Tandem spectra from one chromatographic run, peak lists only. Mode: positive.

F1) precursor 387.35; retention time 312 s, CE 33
331.26(100)
332.31(3)
369.33(1)
355.20(1)

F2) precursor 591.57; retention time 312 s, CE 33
429.42(100)
428.44(84)
523.14(24)
547.46(22)
205.32(21)
430.45(21)
554.49(18)
555.76(15)
271.22(12)
347.33(11)
455.26(11)
313.43(9)
164.99(9)
359.52(8)
505.63(7)
572.03(6)
185.25(6)
545.55(6)

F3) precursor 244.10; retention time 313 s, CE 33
191.04(100)
226.12(37)
225.14(36)
153.05(18)
208.02(13)
190.40(11)
209.13(9)
227.12(9)
151.11(5)
211.07(4)
207.23(4)
198.08(4)
188.19(4)
215.11(3)
174.80(2)
135.09(2)
187.25(2)
109.01(2)

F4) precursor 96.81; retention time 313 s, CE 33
95.88(100)
96.97(31)

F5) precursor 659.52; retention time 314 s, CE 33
497.36(100)
498.36(23)
395.38(6)
557.35(2)
396.43(2)

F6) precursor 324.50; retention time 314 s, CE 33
306.36(100)
305.56(40)
99.98(30)
287.32(21)
288.47(20)
307.47(16)
221.26(13)
280.33(10)
286.36(8)
113.07(8)
244.27(7)
262.33(6)
261.32(6)
304.66(5)
239.32(5)
235.14(5)
258.42(4)
220.27(4)

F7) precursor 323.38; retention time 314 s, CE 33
306.49(100)
305.46(43)
99.96(27)
288.38(23)
287.35(22)
221.20(11)
261.31(9)
113.05(9)
286.34(8)
280.32(8)
262.39(7)
244.37(7)
220.31(6)
304.52(6)
239.20(5)
258.38(5)
243.24(5)
250.41(5)

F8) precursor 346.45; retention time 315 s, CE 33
328.87(100)
346.41(90)
298.30(56)
249.46(55)
175.15(45)
289.33(42)
301.52(32)
171.04(28)
308.32(27)
327.51(27)
311.32(26)
315.22(23)
330.45(20)
159.11(19)
317.44(16)
328.16(15)
283.45(15)
222.27(12)

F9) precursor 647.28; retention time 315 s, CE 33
324.44(100)
323.33(89)
465.40(4)
306.43(4)
305.33(3)
325.50(3)
333.35(2)
629.59(1)
628.75(1)
627.84(1)
286.58(1)
245.07(1)
389.41(1)
304.40(1)
287.43(1)
611.60(1)

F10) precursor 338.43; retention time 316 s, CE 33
321.42(100)
303.38(65)
304.35(12)
322.51(11)
254.16(7)
226.29(7)
268.28(7)
282.35(6)
240.42(5)
149.16(5)
163.16(5)
184.12(4)
135.01(4)
198.26(4)
177.11(4)
212.26(4)
191.30(4)
170.15(4)

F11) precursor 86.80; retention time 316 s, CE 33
86.87(100)
86.00(8)

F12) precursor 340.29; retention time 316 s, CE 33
322.25(100)
304.43(48)
287.13(37)
261.23(18)
321.53(13)
243.12(10)
269.30(8)
305.43(8)
323.30(7)
203.14(5)
177.26(4)
241.25(4)
312.33(4)
255.25(3)
149.24(3)
229.31(3)
213.30(2)
220.42(2)

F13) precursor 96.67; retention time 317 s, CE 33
95.89(100)
96.95(28)

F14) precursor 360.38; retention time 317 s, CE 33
343.11(100)
342.50(36)
163.03(18)
341.40(8)
297.27(4)

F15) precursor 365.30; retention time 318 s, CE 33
243.12(100)
244.18(13)
347.31(10)
319.44(6)
333.25(4)
297.18(3)
315.30(3)
320.44(3)
346.27(2)
348.60(2)
228.04(2)
301.41(1)
329.34(1)
163.07(1)
236.40(1)
262.26(1)
256.65(1)

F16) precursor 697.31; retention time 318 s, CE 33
485.55(100)
679.66(90)
679.02(80)
629.01(60)
665.50(58)
661.67(51)
664.64(49)
650.27(42)
627.86(42)
680.56(38)
663.76(37)
483.60(36)
561.05(34)
597.73(33)
425.46(32)
581.20(28)
377.33(27)
501.44(25)

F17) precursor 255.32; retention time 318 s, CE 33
130.09(100)
156.08(14)
131.07(5)
99.78(1)

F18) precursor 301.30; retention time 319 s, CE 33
245.02(100)
255.23(37)
246.15(12)
283.25(10)
171.05(9)
256.35(6)
284.03(5)
189.12(3)
268.39(3)
282.22(2)
269.37(2)
272.31(2)
173.18(1)

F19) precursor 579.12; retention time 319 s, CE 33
301.28(100)
510.54(1)

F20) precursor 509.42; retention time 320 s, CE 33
347.37(100)
259.15(99)
203.10(92)
185.09(29)
348.37(19)
491.48(15)
453.64(14)
260.08(13)
373.41(13)
401.38(10)
204.09(9)
474.29(8)
492.35(8)
380.11(8)
346.70(8)
499.66(7)
440.38(6)
358.31(5)

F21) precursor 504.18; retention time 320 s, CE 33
469.45(100)
325.33(52)
307.22(13)
233.23(13)
486.57(9)
487.23(7)
215.28(6)
471.47(4)
485.50(3)
195.06(3)
457.31(2)
484.85(2)
435.18(2)
459.38(2)
437.09(1)
473.43(1)
472.37(1)
403.43(1)

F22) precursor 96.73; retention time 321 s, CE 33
96.85(100)
69.05(1)

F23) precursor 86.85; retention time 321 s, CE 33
86.85(100)
69.05(1)
54.93(1)
56.96(1)

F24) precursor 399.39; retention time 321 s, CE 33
299.21(100)
199.10(32)
300.25(7)
225.03(2)
143.05(1)
200.00(1)

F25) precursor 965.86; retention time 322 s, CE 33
681.58(100)
687.60(40)
682.53(28)
688.59(12)
519.55(8)
803.85(8)
525.63(4)
804.89(3)
405.26(2)
520.57(2)
347.30(1)
907.84(1)

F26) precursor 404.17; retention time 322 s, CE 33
387.45(100)
386.83(38)
369.53(6)
385.36(6)
371.42(6)
367.46(3)
335.20(3)
324.35(2)
373.45(2)
359.11(1)
267.04(1)

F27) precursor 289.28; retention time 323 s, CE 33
271.22(100)
231.26(17)
245.26(6)
215.08(5)
201.29(4)
132.99(3)
191.24(3)
229.19(3)
135.11(3)
161.09(3)
147.14(3)
122.96(2)
205.23(2)
187.11(2)
163.14(2)
175.16(2)
272.03(2)
203.32(2)

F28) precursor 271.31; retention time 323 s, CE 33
215.18(100)
201.27(55)
187.02(53)
229.14(42)
146.91(35)
173.19(29)
177.13(29)
161.10(28)
175.08(28)
159.03(25)
189.10(23)
149.02(22)
118.99(20)
163.21(18)
133.12(17)
135.06(15)
144.97(15)
243.26(15)

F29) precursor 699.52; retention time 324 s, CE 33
537.42(100)
538.52(26)
365.31(5)
421.22(3)
347.14(2)

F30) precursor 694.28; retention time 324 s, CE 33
497.44(100)
663.88(79)
353.42(73)
514.73(40)
657.76(37)
335.48(28)
663.26(28)
659.72(26)
659.01(23)
469.64(22)
676.93(22)
483.57(18)
519.67(18)
409.43(17)
661.78(16)
649.80(16)
674.75(16)
467.54(15)

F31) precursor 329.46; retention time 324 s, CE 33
311.33(100)
312.38(21)
272.83(1)
245.17(1)

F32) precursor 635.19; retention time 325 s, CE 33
616.77(100)
617.71(52)
329.43(19)
598.69(17)
599.71(13)
616.13(13)
335.37(9)
618.76(9)
336.40(7)
339.52(7)
338.48(6)
337.41(6)
600.74(3)
340.46(2)
566.67(1)
261.26(1)
524.68(1)
506.61(1)

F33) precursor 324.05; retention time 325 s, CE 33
306.33(100)
305.38(66)
291.15(41)
99.96(26)
308.51(24)
287.42(19)
271.31(17)
307.35(13)
288.42(12)
235.33(12)
304.54(12)
277.34(11)
279.09(10)
221.19(10)
280.37(9)
249.55(9)
243.37(8)
295.45(8)

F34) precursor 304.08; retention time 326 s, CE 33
286.78(100)
199.08(21)
111.01(2)
285.41(2)
271.30(1)

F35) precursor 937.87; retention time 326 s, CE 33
681.60(100)
659.65(64)
682.64(26)
660.73(15)
775.70(9)
519.57(6)
776.78(4)
497.44(4)
347.22(2)
405.20(2)
498.56(1)
520.67(1)

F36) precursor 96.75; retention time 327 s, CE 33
95.90(100)
96.86(17)

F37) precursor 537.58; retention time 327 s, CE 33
203.08(100)
259.06(86)
375.40(77)
519.41(32)
185.15(21)
376.41(18)
281.12(17)
503.11(11)
518.74(11)
260.23(10)
521.18(9)
429.47(8)
504.21(7)
357.38(7)
299.00(6)
505.04(5)
520.22(5)
344.54(4)

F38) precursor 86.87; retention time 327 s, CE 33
86.90(100)

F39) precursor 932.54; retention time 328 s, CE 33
591.65(100)
573.75(51)
313.43(30)
335.37(28)
287.11(27)
590.90(15)
653.60(15)
862.47(14)
863.31(9)
681.62(8)
914.12(7)
655.67(6)
674.61(6)
795.82(6)
901.97(6)
675.74(6)
899.79(6)
631.74(5)

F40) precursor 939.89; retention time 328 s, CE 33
681.65(100)
682.60(79)
659.50(53)
660.57(38)
683.59(18)
776.76(9)
661.54(9)
775.82(6)
519.47(5)
497.58(3)
520.44(3)
684.66(3)
777.82(2)
405.40(2)
498.57(2)
347.26(1)
662.69(1)
406.38(1)

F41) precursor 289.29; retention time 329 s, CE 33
271.38(100)
231.23(20)
245.26(9)
215.25(9)
133.11(7)
135.12(6)
161.13(5)
205.20(4)
201.21(4)
233.32(4)
179.23(4)
123.13(4)
203.21(4)
165.15(3)
147.08(3)
229.29(3)
177.25(3)
149.17(3)

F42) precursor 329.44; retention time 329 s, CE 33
311.30(100)
312.41(22)
282.39(22)
310.34(9)
203.16(3)
269.41(2)
293.34(2)
283.37(2)
187.00(2)
226.39(2)
271.13(2)
188.34(2)
296.33(2)
284.27(1)
164.94(1)
189.13(1)

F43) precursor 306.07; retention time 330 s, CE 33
289.28(100)
271.37(56)
288.18(22)
233.23(21)
287.35(14)
215.31(13)
205.27(10)
179.19(6)
231.28(6)
122.94(4)
273.21(4)
261.24(4)
229.42(3)
165.02(3)
118.98(3)
149.17(3)
159.25(2)
187.22(2)

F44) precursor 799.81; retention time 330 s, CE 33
519.52(100)
521.55(77)
520.68(27)
522.54(20)

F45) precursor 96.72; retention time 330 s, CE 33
95.91(100)
96.94(18)

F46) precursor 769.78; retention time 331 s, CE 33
491.48(100)
519.47(37)
492.54(18)
520.50(10)

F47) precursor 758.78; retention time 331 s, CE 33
496.60(100)
478.66(70)
502.27(65)
503.46(64)
281.06(43)
739.24(41)
442.80(27)
725.64(27)
678.03(26)
467.35(25)
331.40(24)
623.42(24)
580.44(24)
722.71(22)
740.41(22)
575.47(21)
712.11(21)
711.33(20)

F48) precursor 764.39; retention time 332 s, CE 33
585.67(100)
567.70(17)
335.37(5)
729.42(5)
493.72(4)
333.38(3)
307.47(3)
475.57(2)
337.35(2)
501.62(2)
515.55(2)
511.65(2)
461.60(1)
309.41(1)
487.55(1)
503.49(1)
733.65(1)
711.59(1)

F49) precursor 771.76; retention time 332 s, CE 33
491.37(100)
519.55(37)
492.42(29)
520.54(12)
493.42(5)
521.54(2)

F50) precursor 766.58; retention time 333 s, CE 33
585.58(100)
586.63(73)
567.70(15)
568.70(12)
335.34(6)
729.52(5)
307.28(5)
730.52(4)
493.63(3)
475.61(3)
494.74(3)
337.40(2)
309.43(2)
336.36(2)
515.48(2)
747.42(2)
511.57(1)
333.41(1)

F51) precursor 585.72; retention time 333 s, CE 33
567.62(100)
493.67(34)
568.76(26)
475.63(16)
511.51(16)
494.62(14)
512.57(8)
501.49(7)
476.65(6)
335.39(6)
487.49(6)
549.57(6)
461.49(6)
493.03(6)
337.48(6)
309.36(5)
515.59(5)
473.59(5)

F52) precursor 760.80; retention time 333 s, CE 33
519.56(100)
503.67(52)
481.37(42)
496.55(40)
282.17(37)
283.27(37)
298.86(33)
281.06(32)
430.21(30)
505.00(20)
355.28(20)
417.40(19)
299.74(18)
356.19(17)
431.51(15)
732.34(14)
478.68(13)
502.45(13)

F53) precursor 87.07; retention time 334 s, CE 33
86.92(100)
86.07(5)

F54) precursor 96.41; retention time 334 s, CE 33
95.89(100)
96.89(16)

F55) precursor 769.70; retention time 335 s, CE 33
491.45(100)
519.44(40)
492.56(18)
520.52(10)

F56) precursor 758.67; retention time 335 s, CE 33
281.12(100)
503.10(46)
298.71(36)
429.14(29)
341.20(24)
282.14(23)
415.23(14)
504.16(13)
430.06(12)
249.10(12)
355.10(11)
358.71(11)
267.11(10)
264.87(8)
325.16(7)
299.92(6)
342.20(5)
416.33(4)

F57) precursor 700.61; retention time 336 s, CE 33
429.37(100)
683.46(62)
357.34(49)
681.57(26)
430.34(20)
682.74(15)
358.50(10)
375.14(8)
269.18(6)
667.65(6)
339.38(4)
680.79(3)
253.05(3)
411.52(3)
631.01(2)
385.02(2)
664.83(2)
519.81(2)

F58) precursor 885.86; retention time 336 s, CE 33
607.36(100)
547.51(45)
608.47(24)
857.82(15)
548.54(12)
858.82(7)
283.08(4)
579.46(4)
575.41(3)
605.37(2)
580.60(1)
593.59(1)
603.75(1)

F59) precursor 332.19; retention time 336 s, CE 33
315.20(100)
313.32(22)
314.52(15)
269.10(7)
299.30(4)
263.12(3)
290.45(2)
248.98(2)
300.27(2)
240.58(2)
175.03(2)
189.11(2)
303.20(2)
257.12(2)
273.08(2)
286.70(2)
301.07(2)
275.22(1)

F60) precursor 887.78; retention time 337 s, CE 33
607.45(100)
609.54(56)
608.56(42)
547.46(31)
591.45(15)
548.46(14)
857.83(14)
610.51(14)
858.79(8)
283.08(7)
549.58(3)
592.47(3)
579.34(3)
575.45(3)
531.54(2)
859.82(2)
869.66(2)
576.52(2)

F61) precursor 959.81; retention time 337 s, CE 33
681.61(100)
682.59(28)
519.44(8)
797.74(6)
798.84(3)
520.52(2)
405.35(2)

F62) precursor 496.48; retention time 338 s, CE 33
478.49(100)
184.12(31)
479.52(5)

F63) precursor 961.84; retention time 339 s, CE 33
681.65(100)
682.59(48)
683.60(11)
797.71(6)
519.42(5)
798.78(4)
520.45(2)
684.62(1)
405.31(1)

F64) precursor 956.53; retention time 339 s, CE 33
613.77(100)
614.72(37)
595.64(14)
596.70(6)
757.58(6)
335.46(6)
503.58(3)
337.36(3)
758.58(3)
521.82(3)
775.29(2)
333.43(2)
539.53(2)
543.65(2)
739.68(1)
522.78(1)
489.73(1)
517.67(1)

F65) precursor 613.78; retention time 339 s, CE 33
595.58(100)
521.60(39)
539.68(24)
503.47(20)
596.65(19)
522.65(12)
335.23(11)
489.52(10)
557.66(10)
333.34(9)
337.33(8)
577.73(8)
529.53(8)
355.46(7)
475.61(6)
540.78(6)
491.67(5)
517.67(5)

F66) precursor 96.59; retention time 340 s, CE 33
95.88(100)
97.02(19)

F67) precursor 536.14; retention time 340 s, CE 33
519.01(100)
281.12(87)
503.07(70)
298.98(29)
298.32(5)
415.19(5)
221.12(3)
297.17(3)
341.21(2)

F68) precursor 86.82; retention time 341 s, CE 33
86.97(100)
86.16(6)

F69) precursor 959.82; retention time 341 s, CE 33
681.63(100)
682.61(28)
519.42(8)
797.70(6)
798.73(3)
520.51(2)
405.24(1)

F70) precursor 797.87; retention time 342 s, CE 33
463.41(100)
519.54(75)
445.43(21)
520.52(18)
464.52(17)
779.66(13)
741.82(10)
518.59(9)
761.77(6)
780.65(5)
762.88(4)
375.45(4)
778.90(4)
689.76(3)
523.58(3)
537.48(3)
446.46(3)
738.00(2)

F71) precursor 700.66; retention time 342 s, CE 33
683.54(100)
429.39(69)
669.64(42)
357.31(34)
681.36(17)
682.68(14)
430.39(11)
358.45(6)
413.53(5)
375.11(4)
385.30(3)
269.36(3)
497.49(2)
339.30(2)
325.07(2)
411.37(2)
665.46(1)
643.82(1)

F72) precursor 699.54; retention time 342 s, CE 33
429.37(100)
357.48(61)
681.53(29)
374.98(9)
428.75(5)
411.62(5)
447.43(3)
269.03(3)
639.70(3)
662.87(2)
630.74(2)
680.90(2)
305.51(2)
339.57(2)
617.74(2)
425.63(2)
383.48(2)
333.32(2)

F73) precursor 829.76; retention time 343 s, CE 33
519.49(100)
551.45(67)
520.45(22)
552.40(12)
333.27(7)
731.60(6)
771.72(3)
732.67(3)
691.64(3)
453.48(3)
413.48(2)
667.64(2)
793.33(2)
692.67(2)
811.51(2)
549.37(1)
535.52(1)
717.66(1)

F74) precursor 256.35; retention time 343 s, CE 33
87.91(100)
101.92(85)
116.04(46)
130.03(24)
186.20(19)
144.11(18)
200.16(17)
172.25(15)
158.18(14)
214.30(11)
97.00(8)
100.03(7)
94.84(6)
109.03(6)
110.97(6)
107.04(6)
121.08(5)
83.02(5)

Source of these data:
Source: Nicotiana tabacum
Run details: strain: White Burley; method: LC-MS positive ion mode, Thermo LTQ; material: leaf
Project: M-CMV infected Nicotiana tabacum
